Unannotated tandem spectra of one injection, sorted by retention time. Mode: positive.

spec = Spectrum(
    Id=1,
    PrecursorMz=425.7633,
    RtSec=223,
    peak_list=[(89.062, 20), (105.037, 27), (133.089, 31), (149.064, 20), (180.106, 23), (233.084, 25), (423.209, 77), (423.245, 100), (424.222, 26), (424.248, 36)]
)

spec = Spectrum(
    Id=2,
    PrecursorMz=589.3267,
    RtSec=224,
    peak_list=[(89.062, 7), (133.089, 6), (349.192, 5), (393.219, 7), (437.246, 7), (586.318, 61), (586.819, 36), (587.321, 18), (587.822, 5), (589.326, 100)]
)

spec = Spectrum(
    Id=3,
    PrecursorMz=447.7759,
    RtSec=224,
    peak_list=[(89.062, 90), (133.089, 100), (144.081, 19), (177.117, 61), (180.105, 21), (221.144, 19), (233.080, 20), (251.087, 20), (303.145, 23), (445.230, 26)]
)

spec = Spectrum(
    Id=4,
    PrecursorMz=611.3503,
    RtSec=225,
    peak_list=[(345.189, 24), (346.193, 5), (470.276, 34), (471.279, 11), (486.271, 25), (487.273, 7), (608.331, 44), (608.832, 26), (609.335, 17), (611.345, 100)]
)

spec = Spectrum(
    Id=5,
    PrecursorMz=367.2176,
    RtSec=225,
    peak_list=[(137.063, 7), (247.088, 3), (251.131, 5), (291.165, 3), (301.104, 3), (349.206, 24), (350.211, 4), (365.164, 8), (365.203, 27), (367.218, 100)]
)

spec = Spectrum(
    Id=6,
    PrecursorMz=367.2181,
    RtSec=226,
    peak_list=[(137.062, 7), (249.154, 3), (251.132, 12), (293.142, 2), (301.103, 3), (319.087, 3), (349.207, 22), (350.211, 5), (365.202, 37), (367.218, 100)]
)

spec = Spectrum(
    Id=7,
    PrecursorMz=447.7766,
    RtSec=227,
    peak_list=[(89.062, 39), (107.052, 27), (126.095, 33), (133.089, 41), (180.106, 100), (257.132, 25), (259.124, 43), (301.105, 47), (445.252, 54), (446.238, 34)]
)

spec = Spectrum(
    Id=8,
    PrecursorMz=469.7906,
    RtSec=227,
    peak_list=[(89.062, 52), (133.089, 57), (156.080, 33), (166.092, 20), (177.116, 33), (344.181, 39), (345.189, 40), (447.108, 44), (467.271, 100), (468.275, 38)]
)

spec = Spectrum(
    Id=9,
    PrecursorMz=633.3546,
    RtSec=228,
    peak_list=[(133.089, 7), (343.174, 15), (344.181, 42), (437.246, 6), (469.267, 10), (512.251, 7), (630.345, 57), (630.846, 33), (631.349, 15), (633.354, 100)]
)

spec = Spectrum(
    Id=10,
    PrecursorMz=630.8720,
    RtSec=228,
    peak_list=[(89.062, 56), (133.089, 100), (177.117, 33), (217.111, 19), (261.139, 26), (305.164, 29), (349.193, 32), (393.218, 37), (437.247, 36), (481.272, 27)]
)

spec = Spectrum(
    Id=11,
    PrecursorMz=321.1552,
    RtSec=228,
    peak_list=[(138.094, 16), (164.075, 18), (190.091, 45), (216.108, 40), (230.124, 40), (257.135, 16), (258.119, 100), (259.123, 13), (304.126, 22), (319.156, 12)]
)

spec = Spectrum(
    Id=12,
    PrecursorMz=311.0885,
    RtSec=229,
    peak_list=[(92.051, 24), (108.047, 40), (154.065, 12), (155.073, 9), (156.015, 42), (156.081, 100), (173.063, 8), (218.029, 8), (245.109, 14), (311.089, 18)]
)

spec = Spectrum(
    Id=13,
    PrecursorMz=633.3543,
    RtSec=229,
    peak_list=[(89.062, 5), (133.089, 6), (343.173, 7), (344.181, 19), (393.219, 5), (437.245, 6), (630.345, 48), (630.847, 29), (631.348, 14), (633.353, 100)]
)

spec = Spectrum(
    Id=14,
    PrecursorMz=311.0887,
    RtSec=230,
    peak_list=[(92.052, 22), (108.047, 40), (154.065, 12), (155.073, 9), (156.016, 43), (156.081, 100), (173.063, 9), (218.029, 8), (245.109, 14), (311.089, 17)]
)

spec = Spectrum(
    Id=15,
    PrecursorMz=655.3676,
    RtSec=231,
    peak_list=[(89.062, 4), (133.089, 5), (393.219, 4), (437.247, 6), (481.273, 4), (652.359, 42), (652.860, 28), (653.361, 15), (653.865, 4), (655.367, 100)]
)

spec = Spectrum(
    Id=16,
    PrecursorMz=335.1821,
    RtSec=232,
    peak_list=[(212.112, 9), (215.088, 9), (228.094, 10), (229.102, 8), (229.140, 22), (243.119, 47), (257.135, 100), (258.137, 13), (285.130, 88), (286.133, 10)]
)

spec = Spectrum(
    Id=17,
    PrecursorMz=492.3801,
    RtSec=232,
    peak_list=[(100.078, 1), (128.074, 14), (140.111, 1), (156.106, 1), (281.233, 1), (299.244, 2), (474.369, 100), (475.373, 36), (476.376, 5)]
)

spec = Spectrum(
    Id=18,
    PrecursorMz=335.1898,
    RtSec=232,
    peak_list=[(149.064, 3), (207.120, 3), (212.111, 3), (215.088, 4), (229.138, 4), (243.119, 13), (257.135, 22), (285.131, 21), (333.176, 3), (335.192, 100)]
)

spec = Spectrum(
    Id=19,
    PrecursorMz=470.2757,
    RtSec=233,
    peak_list=[(110.074, 8), (156.081, 15), (166.091, 15), (180.106, 7), (285.167, 8), (344.181, 10), (345.189, 100), (346.193, 23), (468.318, 8), (470.276, 50)]
)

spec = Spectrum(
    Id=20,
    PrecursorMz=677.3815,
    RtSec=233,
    peak_list=[(89.062, 4), (133.090, 5), (393.220, 4), (437.247, 4), (481.273, 5), (674.372, 37), (674.874, 26), (675.376, 12), (675.877, 4), (677.381, 100)]
)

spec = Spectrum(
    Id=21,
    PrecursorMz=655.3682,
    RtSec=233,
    peak_list=[(89.062, 14), (133.089, 19), (335.192, 8), (337.112, 9), (343.172, 11), (437.246, 7), (652.361, 38), (652.859, 22), (653.364, 16), (655.367, 100)]
)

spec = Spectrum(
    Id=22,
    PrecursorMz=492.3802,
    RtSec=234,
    peak_list=[(100.078, 1), (128.074, 15), (129.077, 1), (140.111, 1), (156.106, 1), (281.233, 1), (299.244, 2), (474.370, 100), (475.373, 36), (476.375, 5)]
)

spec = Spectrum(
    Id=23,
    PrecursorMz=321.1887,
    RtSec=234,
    peak_list=[(83.088, 15), (108.083, 70), (126.094, 31), (136.079, 72), (150.095, 100), (168.106, 73), (178.091, 36), (196.102, 26), (233.171, 9), (261.166, 8)]
)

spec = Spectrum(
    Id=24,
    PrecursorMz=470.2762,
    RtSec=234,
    peak_list=[(110.074, 4), (126.095, 6), (156.081, 6), (166.091, 8), (180.107, 5), (344.182, 6), (345.190, 100), (346.193, 24), (467.270, 4), (470.277, 61)]
)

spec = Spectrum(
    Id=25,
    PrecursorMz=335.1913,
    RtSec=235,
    peak_list=[(105.038, 4), (107.052, 9), (138.095, 4), (149.064, 9), (150.066, 5), (150.095, 4), (179.122, 3), (207.118, 6), (333.177, 7), (335.191, 100)]
)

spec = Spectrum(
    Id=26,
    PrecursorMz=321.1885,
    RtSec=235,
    peak_list=[(83.087, 17), (108.083, 77), (126.094, 31), (136.079, 77), (150.095, 100), (151.098, 8), (168.106, 76), (178.091, 38), (196.102, 25), (233.171, 9)]
)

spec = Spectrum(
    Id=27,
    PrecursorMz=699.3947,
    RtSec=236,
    peak_list=[(89.061, 5), (133.089, 7), (393.220, 5), (437.246, 6), (481.273, 6), (525.301, 4), (696.386, 33), (696.888, 22), (697.388, 12), (699.395, 100)]
)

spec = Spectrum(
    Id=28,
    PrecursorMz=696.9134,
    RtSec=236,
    peak_list=[(89.062, 69), (133.089, 100), (177.117, 39), (305.165, 20), (349.192, 22), (393.220, 30), (437.246, 36), (481.273, 40), (525.301, 29), (569.325, 17)]
)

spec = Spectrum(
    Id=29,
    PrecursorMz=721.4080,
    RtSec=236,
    peak_list=[(133.089, 6), (393.220, 4), (437.246, 5), (481.272, 5), (525.301, 4), (718.400, 33), (718.901, 24), (719.402, 12), (719.903, 4), (721.409, 100)]
)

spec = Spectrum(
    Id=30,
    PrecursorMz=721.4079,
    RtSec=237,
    peak_list=[(89.062, 6), (133.090, 9), (393.220, 5), (437.246, 6), (481.274, 7), (525.301, 5), (718.400, 32), (718.902, 24), (719.402, 11), (721.409, 100)]
)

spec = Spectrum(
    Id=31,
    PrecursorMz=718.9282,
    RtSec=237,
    peak_list=[(89.062, 55), (133.089, 100), (177.116, 42), (305.166, 19), (349.191, 24), (393.219, 29), (437.245, 34), (481.274, 38), (525.300, 31), (569.327, 17)]
)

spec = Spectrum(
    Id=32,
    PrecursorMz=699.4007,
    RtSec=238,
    peak_list=[(89.062, 19), (133.089, 27), (177.117, 12), (437.244, 7), (525.302, 7), (696.387, 32), (696.886, 20), (697.263, 8), (697.391, 16), (699.394, 100)]
)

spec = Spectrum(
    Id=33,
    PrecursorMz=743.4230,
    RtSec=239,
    peak_list=[(89.062, 7), (133.089, 9), (393.219, 4), (437.246, 5), (481.274, 6), (525.300, 5), (740.414, 28), (740.916, 22), (741.418, 12), (743.423, 100)]
)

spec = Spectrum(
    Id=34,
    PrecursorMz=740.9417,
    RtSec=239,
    peak_list=[(89.062, 58), (133.089, 100), (177.117, 40), (305.165, 20), (349.193, 20), (393.219, 27), (437.246, 30), (481.273, 33), (525.300, 28), (569.328, 19)]
)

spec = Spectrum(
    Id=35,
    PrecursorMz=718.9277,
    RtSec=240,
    peak_list=[(89.063, 56), (133.089, 100), (177.117, 44), (181.053, 25), (346.269, 68), (367.216, 20), (430.341, 31), (474.371, 43), (481.273, 20), (569.327, 17)]
)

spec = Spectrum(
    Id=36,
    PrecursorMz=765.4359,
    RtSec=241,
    peak_list=[(89.062, 5), (133.089, 11), (393.220, 5), (437.248, 6), (481.273, 6), (525.300, 6), (762.428, 24), (762.929, 22), (763.432, 11), (765.437, 100)]
)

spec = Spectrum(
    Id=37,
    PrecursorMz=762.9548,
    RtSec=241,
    peak_list=[(89.062, 59), (133.089, 100), (177.118, 44), (349.192, 23), (393.221, 25), (430.342, 27), (437.247, 29), (481.272, 27), (525.302, 28), (569.330, 22)]
)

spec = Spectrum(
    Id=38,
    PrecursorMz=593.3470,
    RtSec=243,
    peak_list=[(343.174, 24), (344.182, 42), (345.189, 51), (346.192, 9), (468.261, 17), (469.267, 13), (470.277, 100), (471.280, 24), (591.331, 3), (593.348, 30)]
)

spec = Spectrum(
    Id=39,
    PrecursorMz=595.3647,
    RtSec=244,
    peak_list=[(343.175, 9), (344.182, 22), (345.190, 53), (346.194, 12), (468.262, 5), (469.269, 5), (470.278, 100), (471.281, 32), (593.349, 10), (595.365, 81)]
)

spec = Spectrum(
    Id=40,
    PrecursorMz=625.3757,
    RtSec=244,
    peak_list=[(301.163, 12), (343.175, 12), (344.183, 34), (345.187, 7), (468.262, 100), (469.266, 36), (593.349, 81), (594.352, 33), (622.045, 48), (623.049, 13)]
)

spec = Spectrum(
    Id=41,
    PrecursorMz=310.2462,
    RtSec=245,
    peak_list=[(105.073, 6), (107.088, 7), (117.072, 10), (149.104, 6), (192.144, 10), (263.089, 9), (264.240, 7), (292.235, 100), (293.240, 13), (310.246, 61)]
)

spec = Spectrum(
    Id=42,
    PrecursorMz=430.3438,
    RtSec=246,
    peak_list=[(100.079, 1), (128.075, 17), (129.077, 1), (147.121, 1), (156.107, 2), (161.138, 4), (255.219, 2), (273.230, 3), (401.151, 1), (430.345, 100)]
)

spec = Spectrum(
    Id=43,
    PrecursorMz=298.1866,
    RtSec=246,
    peak_list=[(83.088, 46), (107.052, 35), (126.095, 59), (133.070, 46), (166.092, 99), (178.094, 35), (180.107, 37), (212.137, 37), (213.143, 35), (285.169, 100)]
)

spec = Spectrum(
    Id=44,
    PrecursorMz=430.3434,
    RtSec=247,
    peak_list=[(100.079, 1), (128.074, 18), (129.077, 2), (140.110, 2), (161.137, 4), (255.217, 2), (273.229, 3), (401.149, 2), (412.331, 1), (430.343, 100)]
)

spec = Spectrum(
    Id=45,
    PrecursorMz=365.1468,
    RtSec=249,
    peak_list=[(107.088, 12), (195.111, 13), (207.104, 15), (249.151, 26), (305.144, 13), (347.195, 15), (349.207, 21), (363.186, 100), (363.224, 58), (365.147, 70)]
)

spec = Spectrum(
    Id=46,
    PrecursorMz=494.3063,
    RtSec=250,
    peak_list=[(396.337, 54), (397.340, 18), (398.344, 2), (414.348, 100), (415.351, 35), (416.354, 5), (474.370, 3), (491.275, 2), (494.306, 19)]
)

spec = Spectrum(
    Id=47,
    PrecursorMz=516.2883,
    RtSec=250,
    peak_list=[(168.106, 1), (180.107, 4), (213.130, 1), (225.081, 1), (388.295, 2), (396.336, 23), (397.340, 7), (398.350, 1), (513.287, 1), (516.289, 100)]
)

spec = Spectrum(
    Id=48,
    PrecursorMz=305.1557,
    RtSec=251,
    peak_list=[(122.063, 8), (123.071, 4), (136.080, 11), (162.097, 4), (179.136, 15), (180.107, 8), (192.143, 6), (262.224, 17), (290.220, 100), (291.223, 6)]
)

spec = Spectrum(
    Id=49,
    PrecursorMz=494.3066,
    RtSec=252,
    peak_list=[(396.337, 54), (397.340, 18), (398.350, 6), (414.348, 100), (415.351, 34), (416.358, 7), (417.364, 2), (473.358, 11), (474.365, 5), (494.307, 19)]
)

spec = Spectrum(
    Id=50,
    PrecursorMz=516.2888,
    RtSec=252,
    peak_list=[(126.096, 1), (180.107, 6), (213.130, 1), (389.127, 4), (396.337, 26), (397.340, 8), (398.352, 3), (513.283, 1), (514.296, 1), (516.289, 100)]
)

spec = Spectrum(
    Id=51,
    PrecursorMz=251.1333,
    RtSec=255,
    peak_list=[(81.074, 9), (105.073, 9), (107.090, 8), (109.068, 10), (119.087, 12), (121.106, 11), (137.064, 100), (199.070, 8), (247.091, 8), (251.134, 9)]
)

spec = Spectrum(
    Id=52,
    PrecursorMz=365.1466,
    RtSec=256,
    peak_list=[(95.089, 18), (107.088, 18), (109.106, 13), (159.123, 17), (167.075, 18), (180.108, 39), (349.205, 19), (363.197, 54), (363.221, 100), (365.147, 60)]
)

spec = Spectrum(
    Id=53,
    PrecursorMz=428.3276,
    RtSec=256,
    peak_list=[(100.078, 3), (128.074, 24), (129.078, 2), (133.105, 2), (140.110, 2), (161.137, 4), (257.173, 2), (271.213, 5), (425.263, 3), (428.328, 100)]
)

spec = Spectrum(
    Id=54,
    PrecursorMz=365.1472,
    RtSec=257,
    peak_list=[(120.084, 15), (151.079, 21), (180.107, 89), (209.124, 21), (240.132, 16), (343.098, 18), (349.209, 22), (363.189, 90), (363.223, 100), (365.147, 53)]
)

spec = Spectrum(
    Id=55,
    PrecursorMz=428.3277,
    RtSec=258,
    peak_list=[(100.079, 3), (128.074, 25), (129.077, 2), (140.111, 2), (156.106, 2), (161.137, 5), (180.108, 2), (271.213, 6), (412.333, 4), (428.328, 100)]
)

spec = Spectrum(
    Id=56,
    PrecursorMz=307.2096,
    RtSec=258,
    peak_list=[(83.087, 4), (108.084, 2), (122.100, 69), (123.104, 6), (126.095, 9), (136.115, 3), (164.112, 14), (182.123, 100), (183.126, 9), (247.188, 16)]
)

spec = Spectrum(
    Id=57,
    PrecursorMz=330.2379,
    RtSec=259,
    peak_list=[(105.036, 14), (121.104, 13), (125.063, 38), (127.114, 14), (130.126, 44), (149.064, 95), (163.116, 19), (181.128, 15), (191.112, 23), (209.123, 100)]
)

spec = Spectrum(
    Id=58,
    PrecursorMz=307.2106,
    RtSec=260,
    peak_list=[(83.088, 4), (105.073, 2), (122.100, 82), (123.103, 8), (126.095, 9), (136.116, 4), (164.112, 16), (182.123, 100), (183.127, 9), (247.188, 15)]
)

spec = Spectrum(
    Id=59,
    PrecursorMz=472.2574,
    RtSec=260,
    peak_list=[(112.080, 15), (157.065, 24), (180.108, 29), (287.147, 28), (291.120, 22), (347.171, 39), (458.376, 100), (469.301, 31), (470.306, 15), (472.259, 38)]
)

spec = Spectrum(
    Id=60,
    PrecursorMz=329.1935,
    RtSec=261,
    peak_list=[(105.036, 11), (109.104, 16), (125.063, 14), (127.115, 8), (142.163, 8), (144.142, 100), (145.147, 11), (149.064, 32), (209.124, 20), (329.192, 39)]
)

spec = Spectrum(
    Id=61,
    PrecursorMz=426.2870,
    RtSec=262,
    peak_list=[(122.100, 6), (126.095, 5), (180.107, 5), (272.159, 5), (300.193, 13), (301.200, 100), (302.203, 25), (423.245, 4), (424.294, 6), (426.287, 55)]
)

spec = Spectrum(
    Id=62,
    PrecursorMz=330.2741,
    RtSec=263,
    peak_list=[(105.036, 8), (109.104, 12), (142.162, 9), (144.143, 100), (145.146, 5), (149.065, 29), (166.129, 10), (184.139, 28), (202.150, 5), (209.124, 11)]
)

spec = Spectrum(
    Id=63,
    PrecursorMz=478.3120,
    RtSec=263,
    peak_list=[(380.342, 100), (381.346, 34), (382.356, 14), (398.354, 32), (399.356, 11), (400.367, 6), (458.375, 4), (475.275, 3), (476.387, 4), (478.313, 36)]
)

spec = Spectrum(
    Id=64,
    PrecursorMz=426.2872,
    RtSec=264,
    peak_list=[(136.080, 14), (273.229, 8), (300.193, 13), (301.200, 100), (302.204, 25), (353.255, 13), (410.317, 12), (423.249, 12), (424.292, 10), (426.288, 54)]
)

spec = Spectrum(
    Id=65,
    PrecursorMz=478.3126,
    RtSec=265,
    peak_list=[(380.343, 100), (381.346, 32), (382.357, 26), (383.362, 7), (398.354, 33), (399.357, 10), (400.368, 9), (475.250, 3), (475.280, 4), (478.313, 32)]
)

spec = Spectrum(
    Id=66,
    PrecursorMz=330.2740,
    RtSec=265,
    peak_list=[(105.037, 23), (125.063, 12), (138.131, 9), (144.143, 24), (149.064, 74), (158.159, 31), (166.127, 47), (184.139, 100), (202.149, 15), (209.124, 26)]
)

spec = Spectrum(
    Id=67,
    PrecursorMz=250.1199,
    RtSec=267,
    peak_list=[(105.073, 3), (125.064, 4), (134.050, 33), (152.062, 5), (165.026, 13), (167.033, 6), (182.055, 100), (183.057, 8), (184.052, 5), (194.056, 7)]
)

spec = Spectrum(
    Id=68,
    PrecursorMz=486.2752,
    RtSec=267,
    peak_list=[(152.075, 48), (166.091, 13), (168.108, 37), (180.108, 97), (181.111, 12), (194.087, 100), (195.092, 14), (293.197, 17), (472.357, 38), (483.236, 9)]
)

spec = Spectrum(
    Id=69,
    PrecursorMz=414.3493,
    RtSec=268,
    peak_list=[(109.104, 5), (133.105, 5), (149.064, 12), (161.138, 6), (173.139, 4), (209.124, 5), (219.182, 9), (412.218, 5), (412.320, 4), (414.350, 100)]
)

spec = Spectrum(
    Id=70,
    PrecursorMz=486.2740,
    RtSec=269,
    peak_list=[(152.075, 47), (168.108, 34), (180.108, 100), (194.087, 94), (195.093, 15), (261.119, 82), (293.194, 18), (465.333, 21), (472.356, 43), (483.338, 17)]
)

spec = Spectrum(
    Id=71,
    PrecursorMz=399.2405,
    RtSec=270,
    peak_list=[(107.052, 34), (108.084, 21), (126.095, 5), (150.096, 17), (168.108, 100), (169.111, 10), (233.172, 4), (274.153, 14), (275.184, 8), (293.196, 12)]
)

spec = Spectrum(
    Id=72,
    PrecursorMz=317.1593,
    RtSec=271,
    peak_list=[(95.089, 5), (105.037, 36), (149.065, 100), (150.068, 9), (212.208, 34), (229.140, 38), (230.145, 5), (257.137, 27), (271.153, 6), (289.164, 8)]
)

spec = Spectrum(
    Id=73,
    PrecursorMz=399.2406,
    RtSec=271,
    peak_list=[(107.052, 33), (108.084, 20), (126.095, 4), (150.096, 18), (168.108, 100), (169.111, 10), (233.172, 5), (274.153, 15), (275.183, 8), (293.195, 13)]
)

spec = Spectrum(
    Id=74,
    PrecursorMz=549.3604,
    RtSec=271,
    peak_list=[(299.185, 54), (300.193, 100), (301.197, 21), (302.200, 2), (424.273, 16), (425.280, 23), (426.286, 9), (427.289, 2), (547.345, 2), (549.361, 32)]
)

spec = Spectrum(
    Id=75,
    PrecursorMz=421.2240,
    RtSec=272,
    peak_list=[(97.104, 10), (125.099, 13), (157.090, 12), (189.118, 12), (213.120, 19), (227.134, 18), (231.130, 17), (245.147, 19), (419.253, 81), (421.226, 100)]
)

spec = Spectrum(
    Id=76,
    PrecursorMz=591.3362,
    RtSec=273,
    peak_list=[(299.149, 28), (300.152, 5), (406.226, 2), (464.233, 4), (465.239, 3), (466.249, 100), (467.252, 32), (468.255, 5), (589.320, 1), (591.336, 32)]
)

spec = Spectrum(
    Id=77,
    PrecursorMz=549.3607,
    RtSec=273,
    peak_list=[(299.185, 54), (300.193, 100), (301.197, 22), (302.200, 2), (424.273, 13), (425.280, 21), (426.287, 12), (427.291, 3), (547.373, 2), (549.361, 29)]
)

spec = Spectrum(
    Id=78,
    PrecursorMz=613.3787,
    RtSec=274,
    peak_list=[(126.096, 2), (180.108, 100), (181.111, 12), (305.196, 6), (311.147, 2), (323.148, 2), (375.196, 3), (466.247, 3), (488.232, 2), (611.358, 2)]
)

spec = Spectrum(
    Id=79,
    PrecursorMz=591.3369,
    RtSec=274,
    peak_list=[(299.149, 29), (300.152, 6), (406.225, 3), (448.238, 1), (464.233, 3), (465.239, 2), (466.249, 100), (467.252, 33), (468.255, 5), (591.337, 33)]
)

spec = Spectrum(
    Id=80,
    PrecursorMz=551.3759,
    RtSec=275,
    peak_list=[(261.119, 5), (299.185, 9), (300.193, 19), (301.201, 47), (302.205, 10), (426.289, 100), (427.292, 32), (428.296, 4), (549.360, 7), (551.377, 69)]
)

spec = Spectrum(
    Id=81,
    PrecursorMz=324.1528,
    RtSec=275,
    peak_list=[(121.106, 9), (134.101, 9), (160.997, 17), (179.009, 40), (180.107, 15), (197.018, 70), (215.031, 100), (216.032, 11), (304.238, 8), (322.252, 9)]
)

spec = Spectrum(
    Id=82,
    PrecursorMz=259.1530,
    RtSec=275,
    peak_list=[(105.037, 66), (105.073, 15), (106.040, 37), (122.063, 15), (163.081, 17), (164.085, 28), (179.008, 34), (197.020, 85), (215.031, 100), (231.157, 32)]
)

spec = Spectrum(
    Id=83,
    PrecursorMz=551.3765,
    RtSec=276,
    peak_list=[(126.096, 3), (300.193, 5), (301.201, 50), (302.204, 10), (426.290, 100), (427.293, 31), (428.297, 4), (549.322, 3), (549.392, 4), (551.378, 64)]
)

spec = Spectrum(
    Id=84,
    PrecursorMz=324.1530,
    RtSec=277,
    peak_list=[(138.096, 11), (160.996, 22), (179.008, 40), (180.108, 77), (197.019, 77), (215.031, 100), (226.167, 15), (240.063, 10), (256.057, 13), (258.074, 22)]
)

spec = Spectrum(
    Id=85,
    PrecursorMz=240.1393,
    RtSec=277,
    peak_list=[(77.041, 3), (79.058, 1), (95.052, 5), (105.037, 100), (106.040, 10), (123.047, 2), (163.082, 23), (164.084, 4), (215.031, 1)]
)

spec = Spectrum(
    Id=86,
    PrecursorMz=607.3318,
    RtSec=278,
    peak_list=[(180.108, 100), (287.149, 22), (299.149, 20), (301.165, 32), (305.160, 31), (464.233, 74), (465.240, 68), (466.245, 25), (589.321, 62), (590.324, 25)]
)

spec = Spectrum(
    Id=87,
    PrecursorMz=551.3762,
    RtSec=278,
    peak_list=[(180.108, 8), (300.193, 7), (301.201, 49), (302.205, 11), (388.298, 10), (426.289, 100), (427.292, 31), (549.321, 16), (549.390, 21), (551.376, 67)]
)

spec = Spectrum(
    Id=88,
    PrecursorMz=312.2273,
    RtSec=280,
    peak_list=[(95.089, 26), (96.084, 28), (98.099, 23), (105.037, 24), (122.100, 32), (123.085, 26), (140.112, 100), (149.065, 65), (287.126, 20), (312.227, 28)]
)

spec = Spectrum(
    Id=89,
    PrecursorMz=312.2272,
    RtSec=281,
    peak_list=[(95.089, 26), (96.084, 35), (98.100, 23), (105.037, 23), (122.100, 39), (123.084, 31), (140.112, 100), (141.096, 19), (149.065, 62), (312.227, 22)]
)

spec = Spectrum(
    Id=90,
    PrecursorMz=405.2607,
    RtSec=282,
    peak_list=[(97.104, 27), (125.100, 78), (145.105, 30), (159.123, 26), (171.106, 31), (189.118, 46), (217.150, 35), (227.135, 48), (245.148, 48), (403.222, 100)]
)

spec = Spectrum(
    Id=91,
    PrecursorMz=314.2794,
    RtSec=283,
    peak_list=[(95.089, 3), (105.037, 17), (107.088, 3), (109.104, 2), (128.147, 100), (129.151, 7), (149.065, 46), (150.069, 5), (168.144, 5), (186.157, 4)]
)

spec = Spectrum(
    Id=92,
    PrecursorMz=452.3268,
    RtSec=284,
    peak_list=[(180.109, 7), (227.136, 11), (245.147, 14), (391.310, 9), (406.320, 96), (407.323, 30), (408.332, 11), (449.265, 21), (450.267, 9), (452.327, 100)]
)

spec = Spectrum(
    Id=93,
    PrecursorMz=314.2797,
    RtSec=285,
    peak_list=[(105.037, 16), (128.148, 100), (129.151, 8), (149.065, 47), (150.069, 7), (168.144, 10), (186.156, 5), (287.122, 3), (296.269, 4), (305.136, 3)]
)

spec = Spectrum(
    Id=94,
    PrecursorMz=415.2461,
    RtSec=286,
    peak_list=[(97.104, 29), (107.088, 30), (125.100, 54), (132.016, 50), (149.065, 30), (187.085, 42), (216.114, 44), (230.129, 100), (412.334, 68), (413.336, 41)]
)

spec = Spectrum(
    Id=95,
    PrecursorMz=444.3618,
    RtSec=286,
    peak_list=[(107.090, 6), (125.100, 5), (147.121, 6), (151.081, 6), (159.123, 5), (173.139, 5), (180.109, 7), (442.308, 9), (442.378, 6), (444.362, 100)]
)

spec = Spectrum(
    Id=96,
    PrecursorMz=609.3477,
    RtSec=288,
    peak_list=[(180.108, 74), (181.111, 8), (287.149, 28), (301.165, 100), (302.169, 21), (305.160, 37), (306.164, 7), (357.291, 9), (374.318, 11), (392.329, 7)]
)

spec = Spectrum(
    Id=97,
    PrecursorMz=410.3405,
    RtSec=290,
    peak_list=[(101.063, 20), (156.107, 17), (172.104, 41), (236.172, 29), (264.170, 40), (301.198, 31), (376.298, 17), (394.309, 100), (408.259, 19), (408.298, 17)]
)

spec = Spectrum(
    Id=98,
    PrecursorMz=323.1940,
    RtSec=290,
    peak_list=[(107.053, 21), (119.089, 15), (133.104, 15), (180.110, 55), (242.041, 15), (254.078, 15), (301.166, 21), (321.178, 22), (321.214, 15), (323.194, 100)]
)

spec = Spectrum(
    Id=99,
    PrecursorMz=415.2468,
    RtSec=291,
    peak_list=[(97.104, 30), (125.100, 58), (172.103, 23), (189.119, 22), (216.113, 53), (227.135, 27), (230.129, 48), (394.308, 42), (412.319, 100), (413.322, 56)]
)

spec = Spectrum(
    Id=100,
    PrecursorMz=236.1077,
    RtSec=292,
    peak_list=[(149.018, 16), (153.028, 29), (171.039, 59), (183.039, 18), (189.050, 80), (193.043, 17), (201.051, 26), (207.062, 27), (209.056, 37), (227.067, 100)]
)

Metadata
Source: Homo sapiens
MS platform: impact
This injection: method: C18 RP-UHPLC, positive mode, Bruker Maxis Impact; material: Stool
Study: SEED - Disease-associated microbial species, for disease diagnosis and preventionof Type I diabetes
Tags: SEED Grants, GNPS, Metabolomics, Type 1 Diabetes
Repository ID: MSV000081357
